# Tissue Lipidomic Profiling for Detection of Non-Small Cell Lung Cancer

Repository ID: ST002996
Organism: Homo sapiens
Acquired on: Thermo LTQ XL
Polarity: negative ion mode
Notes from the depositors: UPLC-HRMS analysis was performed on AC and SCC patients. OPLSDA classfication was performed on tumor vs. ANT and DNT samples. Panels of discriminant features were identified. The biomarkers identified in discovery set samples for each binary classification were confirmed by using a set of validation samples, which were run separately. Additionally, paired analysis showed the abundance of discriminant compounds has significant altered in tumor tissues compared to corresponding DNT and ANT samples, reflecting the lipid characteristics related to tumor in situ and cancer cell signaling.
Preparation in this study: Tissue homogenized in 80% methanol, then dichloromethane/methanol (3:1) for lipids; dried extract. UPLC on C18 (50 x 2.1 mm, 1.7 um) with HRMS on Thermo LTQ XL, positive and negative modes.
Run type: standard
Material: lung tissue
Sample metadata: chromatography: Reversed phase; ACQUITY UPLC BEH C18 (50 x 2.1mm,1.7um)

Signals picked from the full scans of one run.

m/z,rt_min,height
241.144,7.88,1.4e4
514.892,7.88,1.3e4
243.179,7.88,1.1e4
178.025,7.90,1.5e4
188.993,7.90,1.4e4
233.102,7.90,1.2e4
143.035,7.92,2.3e4
240.015,7.92,1.8e4
195.101,7.92,1.6e4
298.957,7.92,1.6e4
126.029,7.92,1.5e4
309.207,7.92,1.5e4
149.987,7.92,1.4e4
189.029,7.92,1.3e4
407.168,7.92,1.1e4
221.030,7.94,2.0e4
193.050,7.94,1.3e4
138.029,7.94,1.2e4
306.919,7.96,1.4e4
196.061,7.98,1.9e4
157.871,7.98,1.2e4
186.004,8.00,1.9e4
200.128,8.00,1.4e4
142.003,8.00,1.4e4
179.020,8.00,1.4e4
211.881,8.00,1.1e4
147.030,8.00,1.1e4
161.893,8.02,1.9e4
127.997,8.02,1.1e4
127.896,8.04,1.8e4
122.893,8.04,1.7e4
163.060,8.04,1.7e4
114.988,8.04,1.7e4
228.798,8.04,1.6e4
139.997,8.04,1.5e4
239.949,8.04,1.5e4
383.316,8.04,1.4e4
161.977,8.04,1.1e4
255.159,8.04,9.4e3
230.020,8.06,1.7e4
249.149,8.06,1.7e4
165.054,8.06,1.4e4
266.951,8.06,1.2e4
125.059,8.06,1.2e4
177.091,8.06,9.3e3
168.055,8.08,1.4e4
574.322,8.08,1.4e4
263.165,8.08,1.1e4
206.020,8.10,1.6e4
295.965,8.10,1.4e4
198.965,8.10,1.3e4
211.061,8.10,1.3e4
114.018,8.10,1.2e4
159.978,8.10,1.0e4
649.513,8.12,1.4e4
154.050,8.12,1.2e4
200.020,8.12,1.1e4
264.766,8.12,1.1e4
207.066,8.14,1.5e4
223.061,8.14,1.5e4
813.470,8.14,1.4e4
174.066,8.14,1.3e4
129.969,8.16,1.4e4
186.013,8.16,1.3e4
184.949,8.16,1.2e4
190.025,8.16,9.2e3
174.030,8.18,1.7e4
177.054,8.18,1.4e4
250.964,8.18,1.3e4
186.887,8.18,1.1e4
493.241,8.20,1.5e4
178.013,8.20,1.2e4
223.036,8.22,1.6e4
168.029,8.22,1.3e4
225.024,8.22,1.1e4
356.919,8.24,2.0e4
243.015,8.24,1.8e4
221.081,8.24,1.6e4
810.528,8.24,1.3e4
124.039,8.24,1.2e4
157.039,8.24,1.1e4
440.911,8.24,1.1e4
131.035,8.26,2.2e4
187.133,8.26,1.8e4
183.003,8.26,1.7e4
210.041,8.26,1.3e4
241.144,8.26,1.2e4
161.977,8.28,1.7e4
252.088,8.28,1.5e4
184.050,8.28,1.4e4
112.039,8.28,1.3e4
280.982,8.28,1.3e4
192.889,8.30,2.0e4
136.890,8.30,1.7e4
188.100,8.30,1.6e4
119.000,8.30,1.3e4
195.854,8.30,1.1e4
156.065,8.30,1.0e4
173.830,8.32,1.6e4
151.050,8.32,1.3e4
233.102,8.32,1.2e4
226.965,8.32,9.4e3
222.027,8.34,1.8e4
165.905,8.34,1.5e4
199.025,8.34,1.5e4
252.844,8.34,1.4e4
161.884,8.34,1.4e4
325.184,8.34,1.3e4
582.509,8.34,1.3e4
219.983,8.34,1.2e4
647.465,8.36,2.4e4
143.034,8.36,2.3e4
197.081,8.36,1.9e4
200.056,8.36,1.8e4
137.038,8.36,1.4e4
201.041,8.36,1.3e4
239.128,8.38,1.6e4
199.133,8.38,1.3e4
334.939,8.38,1.1e4
170.018,8.40,2.0e4
168.055,8.40,1.3e4
180.988,8.40,1.3e4
403.263,8.40,9.2e3
125.034,8.42,1.3e4
514.892,8.42,1.2e4
452.922,8.44,2.1e4
356.919,8.44,1.6e4
147.030,8.44,1.6e4
253.144,8.44,1.3e4
238.931,8.44,1.2e4
264.934,8.44,9.9e3
192.004,8.46,1.5e4
392.929,8.46,1.4e4
140.010,8.46,1.2e4
414.912,8.48,1.2e4
167.835,8.48,1.1e4
206.020,8.50,1.6e4
165.029,8.50,1.6e4
186.013,8.50,1.5e4
786.528,8.50,1.4e4
266.951,8.50,1.3e4
174.066,8.50,1.2e4
143.034,8.52,2.4e4
532.925,8.52,1.9e4
207.102,8.52,1.7e4
149.982,8.52,1.5e4
240.999,8.52,1.4e4
168.019,8.52,1.1e4
813.470,8.54,1.6e4
129.969,8.54,1.4e4
213.076,8.54,1.1e4
197.851,8.56,2.2e4
223.010,8.56,1.7e4
173.830,8.56,1.7e4
211.133,8.56,1.4e4
178.864,8.56,1.2e4
207.004,8.56,1.1e4
280.982,8.56,1.0e4
168.029,8.58,1.7e4
217.988,8.58,1.6e4
171.833,8.58,1.5e4
195.854,8.58,1.5e4
264.766,8.58,1.4e4
161.884,8.58,1.3e4
184.949,8.58,1.3e4
154.050,8.60,1.7e4
204.029,8.60,1.3e4
219.983,8.60,1.3e4
186.066,8.60,1.2e4
308.983,8.60,8.8e3
201.041,8.62,1.7e4
309.207,8.62,1.4e4
178.013,8.62,1.3e4
175.014,8.62,1.3e4
196.943,8.62,1.1e4
182.045,8.64,2.2e4
172.940,8.64,1.7e4
180.860,8.64,1.4e4
165.054,8.64,1.2e4
257.959,8.66,2.0e4
150.018,8.66,1.7e4
157.039,8.66,1.3e4
125.898,8.68,2.4e4
132.922,8.68,1.8e4
201.076,8.68,1.5e4
178.025,8.68,1.4e4
192.889,8.70,1.5e4
217.047,8.70,1.4e4
231.983,8.70,1.4e4
136.002,8.70,1.3e4
179.020,8.70,1.1e4
671.465,8.72,1.4e4
810.527,8.74,1.9e4
225.896,8.74,1.8e4
215.092,8.74,1.7e4
266.951,8.74,1.4e4
191.020,8.74,1.4e4
423.326,8.74,1.4e4
236.028,8.74,1.3e4
178.050,8.74,1.3e4
186.004,8.76,2.0e4
250.964,8.76,1.5e4
135.044,8.76,1.5e4
241.144,8.78,1.1e4
178.864,8.78,9.8e3
252.016,8.80,1.6e4
187.133,8.80,1.4e4
198.040,8.82,1.7e4
150.029,8.82,1.6e4
135.055,8.82,1.4e4
207.004,8.84,1.7e4
217.864,8.84,1.7e4
200.056,8.84,1.4e4
252.088,8.84,1.3e4
271.191,8.84,9.2e3
180.007,8.85,2.2e4
143.035,8.85,2.1e4
126.029,8.85,1.4e4
204.992,8.85,1.3e4
178.013,8.88,1.4e4
180.859,8.88,9.9e3
240.999,8.90,1.5e4
141.091,8.90,1.4e4
674.485,8.90,1.2e4
186.887,8.90,1.2e4
125.034,8.92,1.8e4
177.091,8.92,1.5e4
168.055,8.92,1.4e4
219.878,8.92,1.4e4
125.872,8.92,1.4e4
127.997,8.92,1.1e4
160.025,8.92,1.0e4
125.899,8.93,2.3e4
166.050,8.93,1.9e4
207.050,8.93,1.8e4
252.994,8.93,1.4e4
174.066,8.93,1.3e4
213.076,8.93,1.2e4
247.035,8.93,1.0e4
189.888,8.93,9.5e3
163.060,8.95,2.1e4
198.965,8.95,1.4e4
223.010,8.95,1.3e4
221.081,8.95,1.3e4
252.844,8.95,1.2e4
367.906,8.95,1.2e4
233.102,8.95,1.1e4
272.231,8.95,1.0e4
169.833,8.95,9.0e3
188.993,8.97,2.2e4
257.959,8.97,1.6e4
243.015,8.97,1.5e4
191.020,8.97,1.2e4
263.165,8.97,9.5e3
143.035,8.99,2.2e4
193.050,8.99,1.6e4
221.117,8.99,1.3e4
218.970,9.01,1.5e4
118.005,9.01,1.1e4
321.045,9.01,1.1e4
220.978,9.01,1.0e4
205.024,9.03,1.5e4
222.027,9.05,2.0e4
223.097,9.05,1.6e4
189.029,9.07,1.8e4
178.050,9.07,1.1e4
149.982,9.09,1.6e4
440.911,9.09,1.5e4
177.054,9.09,1.4e4
241.144,9.09,1.1e4
126.029,9.11,1.4e4
119.000,9.11,9.3e3
220.876,9.13,2.0e4
178.025,9.13,1.6e4
280.938,9.13,1.4e4
124.039,9.13,1.2e4
403.264,9.13,1.1e4
158.892,9.15,1.8e4
170.045,9.15,1.7e4
702.515,9.15,1.3e4
112.039,9.15,1.1e4
204.992,9.15,1.0e4
129.969,9.17,1.7e4
199.025,9.17,1.7e4
154.040,9.17,1.6e4
175.014,9.17,1.5e4
257.175,9.17,1.5e4
574.322,9.17,1.4e4
311.201,9.19,1.9e4
236.028,9.19,1.6e4
183.003,9.19,1.6e4
295.965,9.19,1.5e4
165.054,9.19,1.4e4
188.100,9.19,1.3e4
252.016,9.19,1.1e4
221.030,9.21,1.9e4
114.018,9.21,1.1e4
192.004,9.23,1.8e4
252.088,9.23,1.5e4
257.959,9.23,1.5e4
210.041,9.23,1.4e4
210.077,9.23,1.3e4
368.267,9.23,1.2e4
254.031,9.23,9.5e3
147.030,9.25,1.5e4
356.919,9.25,1.4e4
168.030,9.25,1.1e4
164.894,9.27,1.9e4
204.029,9.27,1.5e4
142.003,9.27,1.2e4
147.055,9.27,1.0e4
200.128,9.27,9.8e3
392.929,9.29,1.5e4
213.076,9.29,1.3e4
131.035,9.31,2.3e4
221.154,9.31,2.2e4
125.872,9.31,1.8e4
198.040,9.31,1.7e4
157.870,9.31,1.6e4
240.015,9.33,1.5e4
178.013,9.33,1.4e4
175.958,9.33,1.4e4
159.978,9.33,1.1e4
163.998,9.35,1.8e4
184.061,9.35,1.7e4
187.133,9.35,1.5e4
223.010,9.35,1.3e4
223.097,9.35,1.2e4
520.910,9.37,1.6e4
250.144,9.37,1.5e4
215.091,9.37,1.4e4
211.133,9.37,1.3e4
222.877,9.39,2.1e4
211.097,9.39,1.8e4
295.965,9.39,1.3e4
179.020,9.39,1.2e4
186.066,9.39,1.0e4
143.024,9.41,2.0e4
184.949,9.41,1.5e4
252.016,9.41,1.5e4
252.994,9.41,1.4e4
186.887,9.41,1.4e4
810.527,9.41,1.4e4
177.054,9.41,1.2e4
161.023,9.41,1.2e4
199.133,9.41,1.0e4
671.465,9.41,9.6e3
813.472,9.43,1.5e4
114.988,9.43,1.5e4
182.987,9.43,1.3e4
201.076,9.43,1.2e4
195.101,9.45,1.5e4
141.090,9.45,1.4e4
193.050,9.45,1.4e4
135.055,9.45,1.4e4
180.981,9.45,1.3e4
307.936,9.45,1.3e4
168.055,9.45,1.1e4
243.015,9.47,1.5e4
154.040,9.47,1.4e4
154.024,9.47,1.2e4
173.009,9.49,2.3e4
217.026,9.49,2.0e4
227.092,9.49,1.4e4
161.977,9.49,1.3e4
207.004,9.49,1.2e4
201.148,9.49,1.2e4
198.965,9.49,9.7e3
133.003,9.49,9.6e3
209.009,9.51,2.0e4
250.964,9.53,1.6e4
173.830,9.53,1.5e4
280.938,9.53,1.4e4
209.081,9.53,1.3e4
331.106,9.53,1.1e4
177.091,9.55,1.5e4
124.039,9.55,1.4e4
200.020,9.55,1.3e4
204.992,9.55,1.2e4
271.191,9.55,1.0e4
309.207,9.57,1.4e4
255.015,9.57,1.2e4
197.081,9.59,1.9e4
217.988,9.59,1.5e4
307.936,9.59,1.4e4
208.061,9.59,1.3e4
267.196,9.59,1.2e4
263.165,9.59,9.8e3
211.097,9.61,2.0e4
493.241,9.61,1.6e4
167.835,9.61,1.6e4
574.322,9.61,1.5e4
143.034,9.63,2.2e4
241.144,9.63,1.6e4
356.920,9.63,1.5e4
306.919,9.65,1.6e4
127.997,9.65,1.5e4
168.029,9.65,1.5e4
813.471,9.65,1.5e4
220.876,9.65,1.2e4
